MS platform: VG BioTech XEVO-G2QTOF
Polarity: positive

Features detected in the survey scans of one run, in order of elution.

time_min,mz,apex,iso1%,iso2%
11.15,251.181,1.5e2,-,-
11.17,200.162,2.9e2,-,-
11.17,129.109,2.2e2,-,-
11.17,114.091,1.4e2,-,-
11.18,637.265,4.0e2,-,-
11.18,607.258,3.3e2,-,-
11.19,226.181,4.7e2,-,-
11.19,256.259,1.9e2,-,-
11.19,459.316,1.4e2,-,-
11.19,140.107,1.3e2,-,-
11.21,589.245,3.3e2,-,-
11.21,228.198,2.6e2,-,-
11.21,473.311,1.2e2,-,-
11.24,240.156,5.2e2,-,-
11.24,184.131,4.8e2,-,-
11.24,143.127,2.8e2,-,-
11.24,479.290,1.7e2,-,-
11.24,182.191,1.0e2,-,-
11.25,142.094,2.7e2,-,-
11.25,181.118,2.1e2,-,-
11.25,112.086,2.0e2,-,-
11.25,496.423,1.4e2,-,-
11.25,182.985,1.3e2,-,-
11.27,200.128,2.6e2,-,-
11.27,187.126,2.4e2,-,-
11.27,693.456,2.0e2,-,-
11.27,279.087,1.9e2,-,-
11.27,281.247,1.7e2,-,-
11.29,146.980,5.0e2,-,-
11.29,289.142,3.6e2,-,-
11.29,343.231,1.5e2,-,-
11.29,234.971,1.1e2,-,-
11.30,639.283,4.8e2,-,-
11.30,254.155,2.8e2,-,-
11.30,600.413,2.7e2,-,-
11.30,236.147,2.1e2,-,-
11.30,385.356,2.0e2,-,-
11.30,661.400,1.7e2,-,-
11.30,142.099,1.7e2,-,-
11.30,184.992,1.4e2,-,-
11.32,158.115,2.7e2,-,-
11.32,594.265,1.8e2,-,-
11.32,184.982,1.8e2,-,-
11.32,207.154,1.7e2,-,-
11.32,103.956,1.4e2,-,-
11.32,391.278,1.3e2,-,-
11.33,104.107,5.5e2,-,-
11.33,198.148,3.0e2,-,-
11.33,153.140,2.8e2,-,-
11.33,351.189,2.1e2,-,-
11.33,599.402,2.1e2,-,-
11.33,233.081,1.5e2,-,-
11.34,240.160,5.6e2,-,-
11.34,349.178,3.1e2,-,-
11.34,525.225,2.6e2,-,-
11.34,236.964,2.2e2,-,-
11.37,102.074,1.4e2,-,-
11.38,236.961,1.2e2,-,-
11.40,639.273,5.3e2,43,18
11.40,622.276,3.8e2,-,-
11.42,623.273,2.7e2,-,-
11.42,365.167,1.7e2,-,-
11.42,611.176,1.2e2,-,-
11.45,200.126,3.5e2,-,-
11.45,170.091,1.9e2,-,-
11.45,363.158,1.7e2,-,-
11.46,525.224,2.5e2,-,-
11.46,610.187,1.3e2,-,-
11.50,367.187,2.2e2,-,-
11.50,70.066,1.9e2,-,-
11.50,632.113,1.1e2,-,-
11.51,236.142,2.2e2,-,-
11.51,254.157,2.0e2,-,-
11.51,523.854,1.8e2,-,-
11.51,86.080,1.1e2,-,-
11.51,203.184,1.1e2,-,-
11.53,143.126,5.7e2,-,-
11.53,512.306,4.3e2,29,-
11.53,855.571,3.0e2,-,-
11.53,985.640,2.8e2,-,-
11.53,534.318,2.5e2,58,-
11.53,425.159,2.3e2,-,-
11.53,371.315,2.3e2,-,-
11.53,171.153,2.3e2,-,-
11.53,409.273,2.3e2,-,-
11.53,501.845,1.8e2,-,-
11.53,1029.664,1.7e2,-,-
11.53,277.106,1.2e2,-,-
11.54,136.022,1.6e2,-,-
11.54,409.171,1.5e2,-,-
11.54,578.345,1.2e2,-,-
11.56,941.605,4.0e2,44,-
11.56,490.292,2.9e2,81,-
11.56,187.127,2.7e2,-,-
11.56,235.177,2.0e2,-,-
11.56,556.335,2.0e2,-,-
11.56,279.093,1.6e2,-,-
11.56,381.166,1.5e2,-,-
11.56,767.497,1.5e2,40,-
11.56,132.138,1.4e2,-,-
